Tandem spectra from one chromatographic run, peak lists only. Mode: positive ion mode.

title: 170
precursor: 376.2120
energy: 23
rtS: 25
mz: [228.9717, 88.9781, 308.1330, 243.1781, 117.8574, 123.0349]
intensity: [999, 702, 607, 583, 573, 550]

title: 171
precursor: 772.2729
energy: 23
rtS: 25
mz: [202.0893, 80.9478, 158.8598, 220.2108, 97.0842, 110.1461, 684.9056, 295.1044]
intensity: [999, 633, 531, 502, 500, 492, 487, 430]

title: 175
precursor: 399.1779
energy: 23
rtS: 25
mz: [399.1776, 355.1607, 261.9327, 87.0599, 69.0435, 76.9461, 110.1130, 129.8316]
intensity: [999, 21, 20, 20, 20, 19, 19, 17]

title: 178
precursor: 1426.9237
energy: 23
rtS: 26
mz: [1309.4750, 929.1157, 216.1123, 237.1563, 746.1888, 565.4091, 237.8485, 157.0145]
intensity: [999, 906, 885, 851, 806, 789, 753, 727]

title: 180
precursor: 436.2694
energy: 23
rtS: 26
mz: [54.9396, 97.9439, 115.0186, 68.9605, 196.9467, 296.8094, 126.8670]
intensity: [999, 952, 901, 897, 870, 844, 830]

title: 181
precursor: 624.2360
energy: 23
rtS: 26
mz: [329.2100, 436.5261, 83.9445, 326.8992, 411.4436, 76.0931]
intensity: [999, 995, 977, 895, 892, 869]

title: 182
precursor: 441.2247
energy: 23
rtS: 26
mz: [441.2239, 228.9681, 72.9497, 106.0875, 88.9783]
intensity: [999, 49, 40, 38, 29]

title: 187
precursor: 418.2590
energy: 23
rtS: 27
mz: [228.9644, 64.2220, 118.2984, 61.4745, 159.8657, 60.8437, 108.3433, 91.6876, 257.6385, 53.3747, 50.2127, 192.7972]
intensity: [999, 635, 617, 592, 590, 581, 572, 563, 555, 527, 521, 521]

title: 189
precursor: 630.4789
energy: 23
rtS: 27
mz: [228.9649, 288.0078, 405.2483, 225.0428, 109.9540, 74.0363, 137.8512]
intensity: [999, 244, 242, 241, 238, 220, 196]

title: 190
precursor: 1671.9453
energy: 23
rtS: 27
mz: [1336.8240, 302.3933, 198.7247, 662.8765, 292.8902, 456.2868, 285.1562, 329.0202, 283.7810, 342.3501]
intensity: [999, 985, 979, 966, 945, 924, 873, 867, 830, 822]

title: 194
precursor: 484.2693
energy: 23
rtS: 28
mz: [484.2754, 88.9780, 228.9643, 205.8821, 117.0343, 96.9573]
intensity: [999, 406, 373, 306, 256, 253]

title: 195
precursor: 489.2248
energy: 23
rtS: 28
mz: [489.2253, 334.8393, 149.9261, 472.8770, 373.9452, 419.3065, 340.8417]
intensity: [999, 51, 50, 47, 46, 45, 42]

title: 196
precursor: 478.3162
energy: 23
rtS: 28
mz: [317.3844, 329.9999, 286.6902, 406.3960, 58.0693, 169.9842, 166.1453, 124.9997]
intensity: [999, 993, 982, 944, 916, 902, 881, 825]

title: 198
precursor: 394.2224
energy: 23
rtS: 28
mz: [82.1037, 319.2242, 51.0484, 95.8905, 78.0802]
intensity: [999, 968, 961, 875, 815]

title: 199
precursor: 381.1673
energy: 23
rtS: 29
mz: [381.1670, 303.9542, 123.9087, 124.0531, 171.1990]
intensity: [999, 56, 55, 54, 52]

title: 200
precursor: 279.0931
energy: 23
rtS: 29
mz: [279.0932, 228.8499, 94.0996, 76.0640, 67.9208]
intensity: [999, 58, 55, 51, 46]

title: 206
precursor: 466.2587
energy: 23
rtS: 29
mz: [88.9781, 196.1526, 87.8856, 117.8469, 134.8476, 254.1369, 147.1036]
intensity: [999, 952, 951, 888, 866, 849, 837]

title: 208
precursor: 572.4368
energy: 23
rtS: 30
mz: [202.0779, 131.0698, 550.1574, 203.1913, 481.8096, 429.0879]
intensity: [999, 177, 168, 167, 164, 158]

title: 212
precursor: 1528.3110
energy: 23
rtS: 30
mz: [202.0782, 228.9704, 172.6423, 983.6238, 1303.3002, 944.0542, 163.8958, 624.3381, 311.8060, 547.5859, 757.3504, 200.6996, 273.1649, 570.9409, 255.6030, 198.9583]
intensity: [999, 879, 287, 270, 264, 260, 257, 253, 246, 238, 235, 229, 225, 217, 216, 214]

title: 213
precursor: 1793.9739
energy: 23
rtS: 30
mz: [202.0780, 228.9638, 228.9768, 164.4692, 190.4283, 293.3023, 153.6703, 283.9529, 150.7442]
intensity: [999, 751, 221, 214, 202, 198, 188, 187, 179]

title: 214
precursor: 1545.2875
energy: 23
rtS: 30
mz: [202.0781, 1236.8740, 197.3255, 1488.8827, 155.2458, 269.1579, 255.8480, 203.0815]
intensity: [999, 237, 234, 234, 225, 221, 213, 206]

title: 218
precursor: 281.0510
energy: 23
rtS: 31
mz: [281.0510, 228.9640, 103.0285, 155.0821, 100.8611]
intensity: [999, 576, 261, 242, 235]

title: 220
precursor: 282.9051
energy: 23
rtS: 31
mz: [202.0780, 238.8911, 57.0466]
intensity: [999, 209, 200]

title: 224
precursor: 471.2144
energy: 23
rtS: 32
mz: [471.2146, 202.0776, 203.0831, 238.7320, 145.1073, 62.0525]
intensity: [999, 740, 133, 120, 118, 115]

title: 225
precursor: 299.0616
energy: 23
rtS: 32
mz: [202.0779, 225.1281, 183.9198, 272.7001, 194.0168, 161.8935]
intensity: [999, 374, 146, 138, 138, 133]

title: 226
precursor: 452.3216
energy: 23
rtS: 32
mz: [202.0773, 317.7768, 168.9919, 58.0270, 242.9930, 116.9411, 317.3546, 297.1570, 192.9420, 213.9297]
intensity: [999, 156, 147, 147, 144, 141, 136, 135, 135, 135]

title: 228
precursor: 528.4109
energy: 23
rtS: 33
mz: [227.8437, 57.9005, 489.4683, 325.1503, 155.8388, 338.7929, 393.2840, 223.1877]
intensity: [999, 918, 889, 889, 868, 857, 844, 822]

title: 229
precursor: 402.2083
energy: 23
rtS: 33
mz: [180.9925, 363.1755, 174.0130, 64.5397, 59.1810, 108.6542]
intensity: [999, 987, 942, 924, 833, 819]

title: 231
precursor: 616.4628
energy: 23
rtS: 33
mz: [228.9659, 66.0007, 137.9457, 461.7461, 94.1007, 267.0136, 156.9858, 487.8752]
intensity: [999, 218, 215, 213, 213, 208, 196, 196]

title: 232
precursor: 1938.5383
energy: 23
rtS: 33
mz: [831.2234, 442.4566, 504.7751, 648.2277]
intensity: [999, 827, 824, 804]

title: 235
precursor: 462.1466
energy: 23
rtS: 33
mz: [72.9146, 52.8752, 64.2604, 316.5699, 103.5649, 312.6205, 139.3203, 53.6921, 100.5022, 123.9403, 79.6465, 91.4824, 92.2441, 218.1228, 75.3075, 57.2069]
intensity: [999, 996, 973, 964, 897, 890, 886, 855, 852, 851, 844, 843, 836, 828, 823, 819]

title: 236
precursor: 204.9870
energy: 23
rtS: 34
mz: [204.9868, 88.9781, 79.0323, 70.8964, 97.9488, 115.0192, 165.1842, 197.0315]
intensity: [999, 204, 101, 94, 92, 91, 90, 89]

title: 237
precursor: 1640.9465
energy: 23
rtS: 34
mz: [676.3293, 1021.8046, 1025.2465, 671.5269, 237.8360, 585.8771, 693.9143]
intensity: [999, 953, 905, 899, 890, 887, 848]

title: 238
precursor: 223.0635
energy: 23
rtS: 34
mz: [223.0637, 136.2988, 92.7352, 128.6961]
intensity: [999, 156, 151, 147]

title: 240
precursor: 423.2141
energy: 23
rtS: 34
mz: [423.2142, 114.0646, 88.9781, 228.9700, 268.8431, 338.7433]
intensity: [999, 73, 73, 70, 65, 64]

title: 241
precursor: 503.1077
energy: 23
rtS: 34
mz: [299.0626, 281.0508, 415.0367, 229.0912, 359.0301, 501.4916, 142.9726, 228.2011, 60.9159, 246.8406, 58.0009, 385.9989, 67.9298, 73.9551]
intensity: [999, 625, 490, 326, 325, 320, 318, 313, 312, 305, 297, 286, 280, 275]

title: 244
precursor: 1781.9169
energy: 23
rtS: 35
mz: [1537.2595, 686.6449, 450.9124, 556.2086, 552.9567, 457.8410, 430.9998, 159.0464, 220.9640]
intensity: [999, 974, 966, 911, 883, 866, 865, 857, 849]

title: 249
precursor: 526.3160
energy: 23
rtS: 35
mz: [228.9652, 496.1151, 78.9703, 234.7824, 78.0252]
intensity: [999, 834, 822, 702, 656]

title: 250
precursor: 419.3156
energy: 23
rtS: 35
mz: [88.9782, 376.4351, 110.0069, 51.0249, 228.8729, 404.7759, 59.9044]
intensity: [999, 784, 758, 700, 684, 663, 632]

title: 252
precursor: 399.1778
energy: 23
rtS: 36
mz: [399.1778, 181.8007, 144.1690, 200.8845, 59.0526]
intensity: [999, 24, 23, 21, 20]

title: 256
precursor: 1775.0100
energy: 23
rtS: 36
mz: [520.6061, 408.6380, 220.8819, 389.6757, 563.8651, 215.0946, 288.6035]
intensity: [999, 882, 851, 780, 764, 757, 698]

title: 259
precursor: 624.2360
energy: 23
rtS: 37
mz: [375.7850, 126.0182, 449.6723, 582.9443, 349.0803, 501.8537, 375.7538, 326.0172]
intensity: [999, 916, 834, 822, 819, 812, 801, 751]

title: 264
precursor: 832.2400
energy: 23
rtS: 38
mz: [355.0701, 299.0621, 239.0951, 415.0366, 281.0527, 221.0849, 250.2280, 259.0334, 228.9695, 429.0893, 102.9020, 333.0238, 228.9568, 387.1581, 189.1581, 605.2130, 253.2636]
intensity: [999, 227, 182, 159, 120, 113, 99, 95, 88, 85, 75, 75, 74, 70, 70, 69, 65]

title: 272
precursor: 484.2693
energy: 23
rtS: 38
mz: [484.2748, 202.0894, 370.1070, 124.1132, 228.9705, 140.8179, 58.0457]
intensity: [999, 485, 335, 318, 313, 304, 302]

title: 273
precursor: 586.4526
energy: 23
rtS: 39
mz: [205.1059, 80.9779, 92.0066, 431.6537, 190.8845, 102.9874, 188.0073]
intensity: [999, 997, 938, 932, 915, 913, 828]

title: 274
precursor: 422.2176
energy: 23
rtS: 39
mz: [115.8689, 186.9517, 372.8311, 257.8048]
intensity: [999, 973, 943, 899]

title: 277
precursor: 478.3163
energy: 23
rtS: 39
mz: [104.9204, 296.3343, 72.9584, 467.5069]
intensity: [999, 988, 969, 950]

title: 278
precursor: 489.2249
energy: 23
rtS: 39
mz: [489.2254, 88.9784, 295.3026, 148.9535, 101.9890, 252.8724, 240.7712, 95.0611, 418.9984, 65.0350]
intensity: [999, 59, 56, 55, 53, 52, 51, 50, 49, 48]

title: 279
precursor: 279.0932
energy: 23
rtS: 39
mz: [279.0931, 59.0662, 214.9858, 72.0337, 138.8743]
intensity: [999, 64, 59, 51, 51]

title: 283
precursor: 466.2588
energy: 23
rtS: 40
mz: [60.0485, 160.9395, 203.8972, 120.9742]
intensity: [999, 893, 857, 779]

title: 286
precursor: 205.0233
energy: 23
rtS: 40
mz: [205.0233, 88.9782, 129.0801, 163.1140]
intensity: [999, 153, 94, 90]

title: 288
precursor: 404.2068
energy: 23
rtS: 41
mz: [255.7782, 84.0842, 120.0284, 275.0929, 389.8943, 91.8597, 249.1518, 61.9400, 146.8255, 258.0637]
intensity: [999, 935, 916, 869, 850, 842, 829, 819, 805, 799]

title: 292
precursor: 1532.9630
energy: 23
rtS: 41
mz: [202.0893, 328.7299, 203.8690, 995.8874, 994.2199, 363.3358, 1331.7946, 710.0153, 1331.2458, 781.1807, 748.5447, 183.3670]
intensity: [999, 738, 674, 671, 654, 641, 635, 624, 604, 601, 587, 562]

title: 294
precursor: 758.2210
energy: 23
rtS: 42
mz: [299.0613, 503.1069, 429.0883, 355.0699, 281.0510, 415.0367, 359.0288, 239.0953, 225.0434, 167.0557, 149.0449, 221.0845, 758.2158, 202.0894, 299.0815, 415.0055, 341.0187, 530.3286]
intensity: [999, 569, 517, 448, 387, 328, 273, 167, 135, 121, 114, 106, 89, 85, 73, 66, 60, 55]

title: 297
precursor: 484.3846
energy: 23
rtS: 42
mz: [228.9635, 180.1394, 335.9062, 348.1858, 171.9126]
intensity: [999, 963, 869, 855, 796]

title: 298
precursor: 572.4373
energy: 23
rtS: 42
mz: [202.0895, 290.7016, 122.0236, 411.8747, 196.0559, 200.0625, 185.9357, 307.0901, 143.1203, 196.0439, 198.0834]
intensity: [999, 682, 679, 654, 645, 633, 609, 586, 567, 551, 544]

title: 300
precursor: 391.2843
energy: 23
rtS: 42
mz: [88.9784, 287.2160, 73.9551, 72.0141, 314.9017, 106.9336]
intensity: [999, 954, 759, 758, 752, 719]

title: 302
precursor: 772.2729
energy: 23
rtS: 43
mz: [228.9632, 444.9636, 264.9846, 611.1254, 693.0998, 131.0783, 119.0027, 104.0821, 353.7385, 439.3919, 484.0318]
intensity: [999, 647, 569, 552, 546, 533, 526, 509, 501, 493, 480]

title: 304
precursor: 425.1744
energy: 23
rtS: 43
mz: [425.1754, 66.0186, 157.8503, 54.9326]
intensity: [999, 395, 395, 368]

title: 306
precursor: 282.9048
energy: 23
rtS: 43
mz: [228.9659, 252.1554, 72.9492, 269.3169, 223.7774, 257.2268, 139.9892]
intensity: [999, 715, 680, 609, 598, 593, 584]

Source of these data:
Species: Homo sapiens
MS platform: Thermo Orbitrap Exploris 240
Preparation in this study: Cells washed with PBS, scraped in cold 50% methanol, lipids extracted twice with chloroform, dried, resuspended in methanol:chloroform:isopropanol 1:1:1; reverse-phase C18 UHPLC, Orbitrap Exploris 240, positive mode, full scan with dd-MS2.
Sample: treatment: mock infection; strain: HFF-hTERT fibroblasts; material: cultured fibroblast cells; time: 48 hours post infection
Study: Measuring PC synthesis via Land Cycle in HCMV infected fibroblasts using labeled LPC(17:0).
